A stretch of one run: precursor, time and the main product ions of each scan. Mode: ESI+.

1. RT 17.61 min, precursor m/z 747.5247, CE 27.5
80.9481		100
87.8747		5
91.9507		26
226.0403		6
277.1674		6
321.0709		5
489.3926		7
638.5128		5
638.7358		7
689.5723		25

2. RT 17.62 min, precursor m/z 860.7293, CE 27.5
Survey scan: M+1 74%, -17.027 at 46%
91.9528		100
135.1170		23
176.2174		20
184.0738		63
287.2655		17
333.0352		18
462.8451		23
575.5017		20
652.5251		20
723.5384		20

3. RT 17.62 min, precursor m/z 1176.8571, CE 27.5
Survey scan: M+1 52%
86.0966		11
91.9524		56
160.0461		9
184.0739		100
455.7141		10
490.4397		9
521.0215		10
567.7020		10
917.5248		11
994.3038		10

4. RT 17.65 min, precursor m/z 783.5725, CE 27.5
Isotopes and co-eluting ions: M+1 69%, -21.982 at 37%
91.9503		78
157.9087		14
184.0743		100
372.3060		19
715.5889		36
717.7571		17

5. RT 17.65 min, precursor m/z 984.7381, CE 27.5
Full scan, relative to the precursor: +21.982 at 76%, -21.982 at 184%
77.8921		19
91.9525		100
118.0102		21
120.9665		39
306.2998		20
402.2401		45
605.4911		39

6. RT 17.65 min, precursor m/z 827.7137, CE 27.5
63.9106		36
91.9467		32
91.9525		100
135.0039		44
184.0734		57
197.8566		42
342.3770		51

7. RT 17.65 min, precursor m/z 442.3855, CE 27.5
57.0704		100
71.0857		58
72.0889		40
81.0700		42
85.1015		33
91.9500		78
95.0860		51
96.0896		39
102.0550		29
442.3907		45

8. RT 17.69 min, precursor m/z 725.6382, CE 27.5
67.0185		13
91.9500		100
405.7575		19
646.7101		17

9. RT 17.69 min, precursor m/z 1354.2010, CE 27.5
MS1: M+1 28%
95.0856		27
183.1746		31
439.3792		50
440.3817		67
441.3853		32
467.4116		100
468.4151		100
469.4186		53
470.4165		18

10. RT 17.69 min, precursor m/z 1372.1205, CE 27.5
99.1829		62
103.9620		62
134.4843		65
235.5685		75
459.6441		70
725.0240		87
929.8889		100

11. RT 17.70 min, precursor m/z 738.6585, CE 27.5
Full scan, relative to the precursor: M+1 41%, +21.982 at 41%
61.0696		15
75.9307		14
91.9493		100
91.9557		35
159.8421		16
168.1129		17
230.9648		18
503.6546		20

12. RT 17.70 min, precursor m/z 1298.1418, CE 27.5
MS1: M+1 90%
90.9268		10
91.9499		23
91.9550		11
389.9967		11
631.5627		57
689.5718		100
715.5773		27
780.7991		12
1175.3551		13

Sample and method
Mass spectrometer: Thermo Q Exactive Orbitrap
Run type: pooled QC
This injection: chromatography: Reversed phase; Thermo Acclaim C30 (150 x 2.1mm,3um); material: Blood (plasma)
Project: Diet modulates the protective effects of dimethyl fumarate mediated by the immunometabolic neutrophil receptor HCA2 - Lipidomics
